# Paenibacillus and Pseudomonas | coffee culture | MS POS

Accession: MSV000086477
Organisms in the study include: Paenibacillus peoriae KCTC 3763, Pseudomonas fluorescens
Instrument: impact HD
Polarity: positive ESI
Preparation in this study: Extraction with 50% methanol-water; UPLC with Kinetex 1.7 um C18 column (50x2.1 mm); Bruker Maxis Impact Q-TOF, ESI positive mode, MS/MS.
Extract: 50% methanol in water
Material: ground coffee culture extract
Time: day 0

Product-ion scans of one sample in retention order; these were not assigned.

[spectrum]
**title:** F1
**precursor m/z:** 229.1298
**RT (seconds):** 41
70.0124(100)
72.0283(17)
83.9947(53)
84.0316(15)
120.0404(14)
123.0033(14)
124.0358(16)
125.0298(14)
136.0377(21)
137.0335(15)
138.0540(14)
142.0857(23)
144.0435(19)
149.0338(17)
158.0593(16)
163.0520(15)
173.0464(14)
181.0666(41)
183.0807(14)
202.0589(14)
209.0672(14)
227.1196(19)

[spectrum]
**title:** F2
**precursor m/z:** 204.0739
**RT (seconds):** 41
95.9984(9)
107.0293(36)
108.0007(9)
120.0395(11)
122.0195(8)
130.0255(10)
131.0330(8)
132.0412(29)
133.0132(15)
134.0213(45)
144.0435(23)
146.0248(8)
146.0596(12)
148.0390(22)
158.0267(11)
158.0613(23)
160.0409(18)
173.0499(8)
174.0582(12)
176.0759(21)
202.0583(28)
204.0739(100)

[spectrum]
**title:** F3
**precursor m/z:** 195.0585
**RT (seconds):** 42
83.0112(7)
107.0288(4)
108.0011(4)
108.9975(3)
110.0277(24)
123.0022(13)
136.0376(5)
138.0284(100)
139.0309(5)
148.0402(4)
150.0556(6)
193.0695(4)
195.0585(31)

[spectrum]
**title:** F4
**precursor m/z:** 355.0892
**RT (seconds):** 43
116.9916(4)
135.0056(15)
144.9916(13)
163.0054(100)
164.0091(10)

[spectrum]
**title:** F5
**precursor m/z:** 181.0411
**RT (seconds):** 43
83.0100(11)
93.0102(10)
94.0186(15)
108.0003(17)
110.0278(35)
112.9926(15)
120.0390(12)
122.0189(93)
123.0022(23)
123.0266(97)
124.0326(21)
134.0215(12)
135.0261(9)
136.0372(26)
137.0430(22)
138.0279(100)
139.0270(10)
162.0572(10)
163.0277(16)
179.0573(10)
179.0934(13)
181.0405(47)

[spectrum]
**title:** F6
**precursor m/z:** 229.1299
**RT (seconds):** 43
70.0124(100)
72.0287(15)
83.9958(57)
107.0283(14)
120.0403(14)
136.0372(21)
137.0222(20)
137.0684(12)
138.0518(12)
139.0474(11)
142.0859(34)
151.0549(12)
153.0194(13)
158.0612(18)
165.0220(17)
176.0396(11)
181.0674(18)
186.0501(12)
188.0757(11)
190.0579(15)
227.0865(11)
227.1195(13)

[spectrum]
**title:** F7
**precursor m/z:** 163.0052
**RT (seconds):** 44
88.9907(100)
94.0173(11)
106.0207(11)
107.0164(8)
108.0364(9)
109.0083(13)
116.9919(29)
118.0229(10)
120.0406(10)
122.0202(20)
123.0271(10)
134.0204(24)
135.0052(31)
135.0530(8)
136.0375(29)
145.0391(12)
147.0315(8)
147.9868(18)
148.0388(27)
148.9940(11)
149.0472(14)
161.0390(26)

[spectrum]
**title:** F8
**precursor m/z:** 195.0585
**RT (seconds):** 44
83.0110(6)
108.9965(4)
110.0277(25)
123.0015(11)
135.0532(3)
136.0370(5)
138.0282(100)
139.0308(6)
148.0397(3)
150.0559(5)
195.0587(30)

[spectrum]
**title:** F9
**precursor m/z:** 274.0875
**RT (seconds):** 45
120.0397(2)
138.0196(2)
170.0292(2)
188.0408(4)
198.0270(3)
213.0507(3)
214.0593(3)
215.0668(5)
216.0392(15)
226.0243(4)
228.0781(3)
230.0582(3)
241.0489(3)
244.0374(16)
245.0435(4)
258.0547(8)
259.0625(78)
260.0655(14)
272.1074(5)
274.0871(100)

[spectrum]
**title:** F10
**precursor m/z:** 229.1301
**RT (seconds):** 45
70.0126(100)
72.0283(19)
83.9953(55)
86.0478(11)
95.9986(12)
96.0350(12)
109.0214(13)
119.0171(12)
121.0344(14)
122.0195(13)
123.0037(18)
136.0389(11)
137.0232(22)
137.0702(11)
138.0490(12)
141.0646(12)
142.0857(16)
149.0357(24)
165.0236(14)
167.0392(15)
184.0445(14)
202.0582(11)

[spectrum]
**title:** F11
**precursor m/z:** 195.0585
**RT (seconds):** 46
83.0112(5)
108.0011(3)
108.9962(4)
110.0279(21)
123.0024(9)
136.0376(5)
138.0282(100)
139.0306(5)
150.0547(4)
175.0556(3)
195.0585(32)

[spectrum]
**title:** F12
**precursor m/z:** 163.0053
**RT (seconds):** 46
80.9833(11)
88.9908(100)
94.0184(11)
106.0204(18)
108.0370(11)
109.0082(10)
116.9917(31)
120.0043(9)
120.0392(13)
122.0195(22)
123.0276(14)
133.0146(8)
133.0372(11)
134.0215(23)
135.0053(35)
136.0372(24)
147.0317(9)
147.9853(14)
148.0383(23)
148.9930(11)
149.0470(15)
161.0376(65)

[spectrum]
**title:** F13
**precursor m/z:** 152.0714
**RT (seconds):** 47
79.9988(7)
80.9838(22)
93.0111(14)
94.0189(8)
95.9980(100)
97.0022(6)
106.0203(8)
108.0006(8)
109.0087(34)
110.0172(35)
117.0152(7)
122.0201(17)
123.0261(8)
124.0352(16)
126.0141(6)
134.0215(20)
135.0284(11)
137.0463(10)
139.0249(8)
141.0053(6)
150.0555(50)
152.0716(20)

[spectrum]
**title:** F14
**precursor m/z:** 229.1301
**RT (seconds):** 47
70.0125(100)
72.0299(22)
83.9944(42)
107.0163(25)
107.0285(32)
119.0211(23)
121.0351(36)
123.0044(47)
125.0317(28)
127.0000(33)
131.0217(31)
136.0366(23)
137.0217(28)
137.0693(18)
138.0210(19)
149.0361(69)
165.0200(18)
167.0454(24)
186.0616(20)
188.9843(22)
202.0608(20)
214.0617(21)

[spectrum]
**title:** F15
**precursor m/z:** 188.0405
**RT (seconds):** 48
91.0067(20)
105.9843(4)
115.0119(43)
116.0159(9)
117.0155(23)
118.0230(100)
119.0251(7)
127.0006(5)
130.0259(4)
131.0324(5)
132.0419(7)
133.0123(5)
134.0217(6)
142.0275(26)
143.0357(85)
144.0432(45)
145.0455(7)
146.0238(32)
160.0793(6)
170.0273(12)
172.0435(8)
188.0420(8)

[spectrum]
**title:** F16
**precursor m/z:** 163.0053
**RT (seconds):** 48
80.9832(12)
88.9906(100)
108.0366(8)
109.0088(10)
116.9907(22)
119.0181(8)
120.0028(9)
122.0187(26)
123.0258(16)
131.0327(8)
132.0387(8)
133.0137(12)
133.0396(11)
134.0212(17)
135.0053(28)
136.0371(19)
147.0306(11)
147.9847(11)
148.0394(23)
148.9929(8)
149.0471(18)
161.0383(34)

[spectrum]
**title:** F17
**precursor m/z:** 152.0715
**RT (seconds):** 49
80.0000(5)
80.9843(11)
93.0113(5)
95.9980(100)
97.0012(5)
106.0214(5)
108.0006(5)
109.0083(13)
110.0152(12)
117.0160(4)
122.0198(14)
123.0256(6)
124.0349(15)
126.0168(4)
134.0216(16)
135.0277(5)
136.0004(6)
137.0466(4)
139.0245(9)
148.0384(4)
150.0558(43)
152.0717(10)

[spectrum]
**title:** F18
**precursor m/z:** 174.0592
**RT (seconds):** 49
80.9836(7)
92.0022(4)
93.0098(4)
94.0183(4)
103.0094(2)
106.0218(2)
107.0288(16)
108.0328(1)
115.0121(3)
117.0158(1)
125.0070(9)
130.0259(8)
131.0333(12)
132.0411(8)
144.0439(46)
145.0486(6)
146.0598(9)
174.0593(100)

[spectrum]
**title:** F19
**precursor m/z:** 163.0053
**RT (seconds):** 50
88.9907(100)
94.0177(19)
106.0215(14)
109.0089(21)
116.9913(29)
118.0213(17)
122.0196(28)
131.0323(14)
133.0123(14)
133.0380(16)
134.0208(29)
135.0054(41)
136.0366(24)
145.0390(22)
146.0245(19)
146.0450(14)
147.0309(17)
147.9858(14)
148.0375(33)
148.9916(14)
149.0461(14)
161.0386(32)

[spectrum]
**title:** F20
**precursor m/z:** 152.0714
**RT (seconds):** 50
67.9963(7)
79.9997(7)
80.9835(20)
93.0101(11)
93.9817(7)
94.0174(6)
95.9979(100)
97.0012(6)
108.0013(8)
109.0096(18)
110.0167(25)
122.0193(19)
123.0268(8)
124.0349(12)
126.0144(9)
134.0217(20)
135.0276(7)
136.0014(24)
137.0452(8)
139.0267(11)
150.0550(47)
152.0716(17)

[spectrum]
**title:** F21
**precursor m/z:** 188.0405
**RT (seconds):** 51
91.0058(24)
105.9845(19)
115.0123(57)
117.0156(28)
118.0237(100)
130.0256(14)
132.0419(26)
133.0147(20)
134.0199(15)
140.1051(16)
142.0274(43)
143.0353(76)
144.0432(72)
145.0446(16)
146.0242(46)
147.0303(21)
160.0423(29)
160.0771(28)
162.0578(21)
170.0276(19)
172.0439(16)
188.0423(61)

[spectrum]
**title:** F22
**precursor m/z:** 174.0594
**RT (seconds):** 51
80.9837(6)
91.0068(2)
92.0020(4)
93.0106(3)
94.0184(4)
103.0098(2)
106.0214(2)
107.0291(18)
115.0126(3)
120.0392(2)
125.0068(9)
130.0259(9)
131.0339(13)
132.0414(8)
133.0134(2)
134.0211(2)
144.0441(45)
145.0487(5)
146.0237(2)
146.0600(9)
148.0396(6)
174.0595(100)

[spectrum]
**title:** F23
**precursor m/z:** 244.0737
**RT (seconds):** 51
108.0007(93)
109.0058(8)
122.0192(18)
123.0034(100)
124.0072(6)
126.0147(6)
134.0212(7)
141.9949(6)
244.0740(91)

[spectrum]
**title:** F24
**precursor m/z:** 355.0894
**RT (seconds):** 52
116.9917(5)
135.0058(17)
144.9918(13)
163.0056(100)
164.0088(11)
195.0577(5)

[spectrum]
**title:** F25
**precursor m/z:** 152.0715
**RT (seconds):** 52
79.9996(9)
80.9845(22)
93.0097(14)
93.9819(10)
95.9983(100)
106.0209(16)
107.0290(11)
108.0006(19)
109.0083(20)
110.0166(19)
122.0192(30)
124.0363(20)
126.0145(10)
132.0042(9)
134.0215(30)
135.0270(17)
136.0018(29)
136.0609(10)
137.0450(15)
139.0262(11)
150.0554(57)
152.0694(21)

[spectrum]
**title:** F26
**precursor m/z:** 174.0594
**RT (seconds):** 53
80.9839(8)
92.0023(3)
93.0105(3)
94.0184(4)
103.0096(3)
107.0293(18)
108.0341(2)
115.0125(3)
117.0176(2)
120.0394(6)
125.0069(8)
130.0260(9)
131.0332(13)
132.0407(8)
133.0144(2)
134.0214(6)
144.0438(44)
145.0479(5)
146.0243(2)
146.0600(10)
148.0397(5)
174.0596(100)

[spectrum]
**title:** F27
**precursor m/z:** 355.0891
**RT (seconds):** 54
116.9917(4)
135.0057(14)
144.9923(12)
163.0055(100)
164.0091(9)
195.0583(9)

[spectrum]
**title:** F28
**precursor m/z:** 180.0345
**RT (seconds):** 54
88.9909(60)
107.0295(42)
108.0009(18)
111.9972(19)
116.9921(52)
118.0239(22)
120.0394(39)
122.0184(52)
125.0069(19)
132.0415(32)
134.0213(38)
135.0061(100)
136.0384(28)
144.9922(29)
147.0319(17)
148.0390(16)
150.0556(20)
162.0568(27)
163.0052(59)
178.0551(46)
178.0910(53)
180.0340(17)

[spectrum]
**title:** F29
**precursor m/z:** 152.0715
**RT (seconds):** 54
80.9836(32)
93.0119(18)
94.0177(12)
95.9988(96)
106.0210(13)
107.0268(10)
108.0005(33)
108.0361(15)
109.0093(21)
110.0154(29)
110.0409(10)
120.0067(12)
122.0188(32)
123.0290(11)
124.0350(19)
126.0153(11)
132.0098(10)
134.0220(24)
137.0460(18)
139.0265(16)
150.0556(100)
152.0719(22)

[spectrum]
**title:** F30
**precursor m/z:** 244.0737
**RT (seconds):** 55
79.9995(3)
108.0008(95)
109.0061(9)
122.0190(23)
123.0033(100)
124.0067(8)
126.0154(8)
134.0213(8)
137.0215(3)
141.9957(5)
244.0742(96)

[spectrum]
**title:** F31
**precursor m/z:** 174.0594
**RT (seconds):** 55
80.9833(8)
91.0074(3)
92.0027(3)
93.0103(4)
94.0188(5)
104.0056(2)
106.0210(4)
107.0290(19)
115.0117(2)
120.0398(10)
125.0071(8)
130.0256(12)
131.0340(12)
132.0416(10)
134.0215(10)
144.0439(44)
145.0487(5)
146.0241(2)
146.0597(10)
148.0397(6)
172.0430(2)
174.0594(100)

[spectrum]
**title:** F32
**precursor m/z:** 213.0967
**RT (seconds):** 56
79.9997(11)
108.0005(14)
109.0318(11)
121.0289(22)
122.0429(50)
123.0509(100)
126.0151(19)
134.0450(11)
135.0531(99)
136.0398(9)
136.0579(10)
139.0491(11)
147.0555(57)
149.0713(90)
151.0513(33)
152.0356(9)
159.0570(17)
165.0703(14)
177.0710(75)
195.0834(13)
211.0856(10)
213.0968(16)

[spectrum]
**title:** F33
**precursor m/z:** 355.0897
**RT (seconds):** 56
116.9917(4)
135.0056(16)
144.9917(15)
163.0055(100)
164.0092(10)

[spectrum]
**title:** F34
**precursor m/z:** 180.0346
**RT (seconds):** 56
88.9906(50)
106.0214(26)
107.0286(100)
108.0007(31)
108.0371(31)
110.0187(24)
116.9916(32)
120.0391(58)
122.0184(64)
123.0266(40)
132.0417(50)
133.0432(28)
134.0213(61)
135.0063(51)
136.0377(46)
147.0308(28)
150.0556(30)
160.0424(26)
162.0560(26)
163.0057(36)
178.0561(56)
178.0916(78)

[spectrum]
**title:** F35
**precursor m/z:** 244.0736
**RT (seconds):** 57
79.9993(5)
84.0324(4)
108.0005(87)
109.0061(8)
120.0395(4)
122.0194(23)
123.0033(100)
124.0069(8)
126.0145(8)
134.0218(8)
137.0222(3)
141.9944(11)
244.0737(92)

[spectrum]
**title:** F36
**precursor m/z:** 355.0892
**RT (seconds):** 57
116.9912(5)
135.0056(16)
144.9918(15)
163.0053(100)
164.0085(12)
195.0582(3)

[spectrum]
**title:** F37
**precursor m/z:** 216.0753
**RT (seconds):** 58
91.0074(12)
93.0233(12)
95.9982(16)
98.9299(11)
103.0094(34)
107.0286(7)
108.0014(9)
120.0396(21)
121.0238(100)
122.0266(8)
132.0421(7)
132.9185(8)
150.9326(10)
151.0278(7)
160.0399(9)
164.0368(26)
172.0448(9)
172.0790(11)
174.0608(9)
176.0392(7)
178.0188(32)
216.0763(43)

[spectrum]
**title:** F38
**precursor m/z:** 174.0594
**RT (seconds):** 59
80.9834(9)
92.0025(3)
93.0098(3)
94.0179(3)
103.0099(3)
106.0205(5)
107.0291(18)
120.0393(21)
125.0067(10)
130.0254(12)
131.0335(14)
132.0407(9)
133.0145(3)
134.0215(19)
144.0439(42)
145.0453(5)
146.0243(4)
146.0597(7)
148.0402(6)
159.0321(3)
160.0299(4)
174.0599(100)

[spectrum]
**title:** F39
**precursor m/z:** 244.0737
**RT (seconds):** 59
79.9994(4)
84.0325(6)
108.0007(84)
109.0061(10)
122.0186(23)
123.0035(100)
124.0069(8)
126.0155(5)
134.0213(12)
136.0239(13)
137.0222(7)
141.9940(5)
144.0443(4)
148.0398(4)
185.0771(5)
200.0774(6)
216.0742(3)
226.0606(3)
242.0972(3)
242.1509(3)
244.0738(81)

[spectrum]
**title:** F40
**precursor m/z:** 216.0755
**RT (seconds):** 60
91.0070(17)
93.0231(15)
95.9983(15)
98.9306(11)
103.0098(34)
108.0001(8)
120.0393(18)
121.0237(100)
121.0463(8)
122.0250(8)
132.0417(7)
146.0598(9)
150.9334(8)
151.0278(8)
158.0614(8)
160.0420(7)
164.0373(25)
172.0435(7)
174.0622(10)
176.0383(8)
178.0185(31)
216.0760(45)

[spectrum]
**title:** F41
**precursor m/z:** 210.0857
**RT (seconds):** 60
95.9981(45)
107.0277(21)
120.0400(21)
122.0190(25)
123.0514(19)
124.0357(21)
126.0148(32)
128.0319(42)
134.0213(26)
136.0372(40)
137.0425(23)
148.0394(54)
149.0466(27)
150.0550(31)
162.0569(38)
164.0370(23)
164.0738(93)
166.0543(23)
192.0724(36)
208.0705(22)
208.1060(48)
210.0853(100)

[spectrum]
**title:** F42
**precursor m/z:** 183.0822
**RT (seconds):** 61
107.0167(17)
108.0245(69)
109.0325(100)
121.0351(58)
122.0188(11)
122.0428(22)
123.0499(9)
124.0098(51)
131.0207(18)
132.0293(83)
133.0358(23)
135.0527(12)
137.0320(7)
137.0685(8)
139.0386(9)
145.0395(27)
146.0491(12)
147.0553(80)
165.0685(32)
181.0425(17)
181.0747(7)
183.0833(10)

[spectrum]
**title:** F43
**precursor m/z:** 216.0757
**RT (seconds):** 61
91.0070(14)
93.0232(13)
95.9982(15)
98.9295(13)
103.0098(32)
107.0284(10)
107.9999(10)
120.0402(11)
121.0238(100)
123.0034(10)
132.0413(9)
132.9211(9)
150.9335(9)
151.0282(8)
158.0601(11)
164.0379(20)
172.0423(10)
172.0784(10)
174.0618(8)
178.0188(14)
190.0575(11)
216.0758(37)

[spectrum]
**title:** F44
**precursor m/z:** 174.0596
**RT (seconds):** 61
80.9836(13)
92.0016(5)
94.0178(3)
106.0205(6)
107.0289(19)
115.0119(3)
120.0392(19)
125.0069(7)
130.0249(10)
131.0327(12)
132.0414(11)
133.0129(4)
134.0211(15)
144.0437(37)
145.0487(6)
146.0230(4)
146.0588(8)
148.0398(8)
158.0256(3)
159.0338(3)
160.0305(3)
174.0598(100)

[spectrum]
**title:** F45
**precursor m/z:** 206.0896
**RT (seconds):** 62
106.0213(6)
107.0291(26)
108.0012(6)
118.0236(14)
120.0401(12)
132.0413(13)
133.0130(8)
134.0214(63)
135.0258(5)
144.0447(9)
146.0235(15)
146.0586(8)
147.0307(5)
148.0396(100)
149.0462(23)
150.0546(10)
160.0421(16)
162.0573(14)
188.0404(7)
204.0386(7)
204.0739(18)
206.0899(77)

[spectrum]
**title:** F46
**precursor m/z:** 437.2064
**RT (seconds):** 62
110.0279(100)
111.0307(7)
141.0648(26)
155.0575(18)
156.0422(97)
157.0449(9)
163.0043(6)
169.0640(8)
169.1006(16)
181.0781(6)
195.0575(15)
197.0988(7)
209.0744(7)
211.0811(72)
212.0843(8)
227.0830(15)
260.0685(5)
278.1199(5)
391.1985(7)
434.1706(11)
435.1755(9)
437.2072(25)

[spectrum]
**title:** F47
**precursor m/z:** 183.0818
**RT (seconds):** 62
95.0102(8)
107.0164(18)
108.0246(75)
109.0325(85)
110.0171(11)
121.0347(59)
122.0186(9)
122.0424(25)
123.0505(11)
124.0098(100)
131.0208(27)
132.0294(97)
133.0355(18)
135.0527(19)
137.0694(8)
139.0373(8)
145.0397(29)
146.0478(14)
147.0556(75)
165.0690(33)
181.0403(17)
181.0749(11)

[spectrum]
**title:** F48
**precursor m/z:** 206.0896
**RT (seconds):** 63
95.9980(6)
106.0204(6)
107.0291(23)
118.0234(10)
120.0391(12)
132.0408(11)
133.0138(5)
134.0211(61)
135.0267(6)
143.0362(6)
146.0240(13)
146.0594(5)
147.0293(6)
148.0396(100)
149.0453(20)
150.0545(9)
160.0412(15)
162.0574(16)
188.0415(7)
204.0386(7)
204.0741(15)
206.0900(72)

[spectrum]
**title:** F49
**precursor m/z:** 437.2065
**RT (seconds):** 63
110.0278(91)
111.0321(8)
141.0645(23)
155.0579(14)
156.0419(100)
157.0465(9)
163.0051(6)
169.0649(10)
169.1018(13)
181.0419(5)
181.0761(7)
195.0579(21)
197.1017(7)
209.0747(7)
211.0806(67)
212.0838(12)
227.0855(17)
260.0695(12)
391.1971(7)
434.1748(12)
435.1761(7)
437.2039(27)

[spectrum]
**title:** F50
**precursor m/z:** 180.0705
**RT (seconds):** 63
107.0282(21)
108.0003(22)
108.0248(23)
109.0087(49)
109.0321(34)
110.0164(41)
121.0347(22)
122.0194(17)
123.0270(12)
124.0098(89)
132.0297(37)
133.0125(13)
134.0211(44)
135.0279(12)
136.0374(11)
137.0333(22)
145.0394(14)
147.0315(14)
147.0559(32)
178.0551(27)
178.0906(27)
180.0709(100)

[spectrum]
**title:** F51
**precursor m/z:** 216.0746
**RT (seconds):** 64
80.9836(23)
95.9979(17)
98.9296(31)
103.0092(39)
107.0282(19)
108.0012(27)
121.0238(90)
132.9189(20)
135.0491(19)
144.0438(25)
147.0313(26)
148.0585(16)
150.0748(22)
150.9327(20)
158.0627(17)
160.0420(27)
162.0573(26)
172.0432(23)
174.0611(20)
178.0760(18)
190.0569(26)
216.0756(100)

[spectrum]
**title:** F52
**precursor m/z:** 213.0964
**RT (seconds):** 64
107.0163(10)
108.0242(14)
120.0273(12)
121.0330(17)
122.0428(34)
123.0505(84)
132.0297(11)
133.0372(11)
134.0456(26)
135.0533(95)
136.0583(9)
139.0489(9)
147.0551(55)
148.0611(12)
149.0710(100)
150.0739(9)
151.0507(17)
159.0581(14)
165.0689(13)
177.0708(53)
195.0838(16)
213.0962(12)

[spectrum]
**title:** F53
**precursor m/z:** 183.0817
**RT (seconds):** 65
91.0060(7)
94.0163(6)
96.0098(13)
107.0164(18)
108.0243(54)
109.0325(66)
110.0156(8)
121.0344(50)
122.0428(25)
123.0513(11)
124.0099(100)
125.0151(7)
131.0218(19)
132.0291(81)
133.0369(21)
135.0263(7)
135.0526(15)
145.0399(31)
146.0478(10)
147.0556(64)
165.0680(23)
181.0409(19)

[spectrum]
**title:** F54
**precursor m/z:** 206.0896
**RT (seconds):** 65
107.0287(30)
109.0087(13)
118.0237(10)
120.0399(8)
122.0193(7)
130.0255(9)
132.0405(11)
133.0138(7)
134.0215(61)
144.0446(8)
146.0237(18)
146.0573(8)
147.0313(8)
148.0395(100)
149.0457(18)
150.0558(12)
160.0409(14)
162.0219(7)
162.0578(14)
204.0376(17)
204.0745(23)
206.0901(79)

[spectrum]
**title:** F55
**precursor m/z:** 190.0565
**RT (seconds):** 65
108.0008(7)
111.9967(8)
115.0121(4)
117.0272(6)
118.0232(8)
128.0101(4)
132.0417(5)
133.0135(15)
134.0208(8)
136.0018(4)
144.0438(7)
146.0236(29)
146.0560(4)
147.0310(18)
148.0383(11)
160.0412(9)
162.0574(29)
172.0432(6)
175.0310(5)
188.0399(11)
188.0759(8)
190.0566(100)

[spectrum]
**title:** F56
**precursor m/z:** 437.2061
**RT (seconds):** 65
70.0122(6)
110.0277(100)
141.0645(26)
155.0563(11)
156.0426(91)
157.0434(10)
163.0053(17)
169.0645(8)
169.1009(23)
181.0408(6)
190.0572(7)
195.0589(32)
204.0370(10)
211.0812(68)
212.0845(9)
227.0833(16)
260.0701(51)
261.0734(14)
434.1741(14)
435.1681(12)
435.2083(11)
437.2051(22)

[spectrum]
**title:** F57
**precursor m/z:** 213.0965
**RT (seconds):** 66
107.0166(11)
108.0245(13)
120.0269(14)
121.0344(16)
122.0433(35)
123.0512(87)
132.0289(11)
133.0371(12)
134.0454(29)
135.0530(100)
136.0571(9)
139.0494(10)
147.0555(63)
148.0619(14)
149.0715(95)
150.0740(10)
151.0503(24)
159.0572(16)
165.0697(10)
177.0712(62)
195.0846(13)
213.0971(11)

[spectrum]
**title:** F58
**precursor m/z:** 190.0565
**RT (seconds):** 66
108.0008(5)
115.0125(4)
117.0276(4)
118.0232(3)
132.0408(4)
133.0136(7)
134.0218(7)
134.0573(3)
136.0006(4)
143.0359(3)
144.0433(4)
146.0231(24)
146.0464(4)
147.0310(16)
148.0396(7)
160.0411(9)
162.0582(26)
172.0430(5)
175.0308(4)
188.0408(6)
188.0770(4)
190.0563(100)

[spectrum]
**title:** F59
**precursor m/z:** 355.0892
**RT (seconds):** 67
116.9917(4)
135.0056(16)
144.9917(13)
163.0053(100)
164.0087(10)

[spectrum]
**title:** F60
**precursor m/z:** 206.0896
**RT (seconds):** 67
106.0208(15)
107.0293(29)
109.0090(17)
118.0230(13)
120.0387(14)
122.0192(20)
132.0412(17)
134.0213(78)
144.0439(12)
146.0243(33)
146.0548(14)
147.0307(18)
148.0395(100)
149.0460(22)
150.0540(17)
160.0419(29)
162.0218(13)
162.0581(26)
190.0916(15)
204.0380(25)
204.0746(43)
206.0897(79)

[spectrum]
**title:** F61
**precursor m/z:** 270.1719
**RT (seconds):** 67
86.0478(7)
86.9972(7)
98.0141(24)
110.0170(7)
113.0643(10)
123.0037(70)
124.0044(7)
134.0218(7)
136.0375(8)
138.0903(10)
141.0658(10)
146.0237(6)
163.0039(7)
166.0904(14)
183.1184(80)
184.1213(9)
190.0572(7)
209.0535(9)
211.1172(100)
212.1204(9)
253.1445(8)
270.1724(16)

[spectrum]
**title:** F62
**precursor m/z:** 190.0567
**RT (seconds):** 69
80.9836(6)
108.0011(7)
110.0167(8)
118.0234(5)
120.0403(5)
122.0194(7)
132.0389(5)
133.0139(11)
134.0207(7)
136.0000(4)
144.0432(6)
145.0446(4)
146.0237(26)
146.0480(4)
147.0309(14)
148.0389(8)
160.0420(10)
161.0471(3)
162.0576(24)
172.0424(5)
188.0766(5)
190.0571(100)

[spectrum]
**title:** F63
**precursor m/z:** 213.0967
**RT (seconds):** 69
107.0228(11)
121.0323(19)
122.0433(35)
123.0503(67)
126.0149(10)
132.0304(12)
132.9197(12)
134.0446(31)
135.0532(100)
139.0496(13)
147.0547(49)
149.0717(83)
150.0551(25)
150.9346(10)
151.0535(23)
159.0595(14)
166.0528(10)
176.0744(21)
177.0713(52)
194.0901(11)
195.0833(13)
213.0980(12)
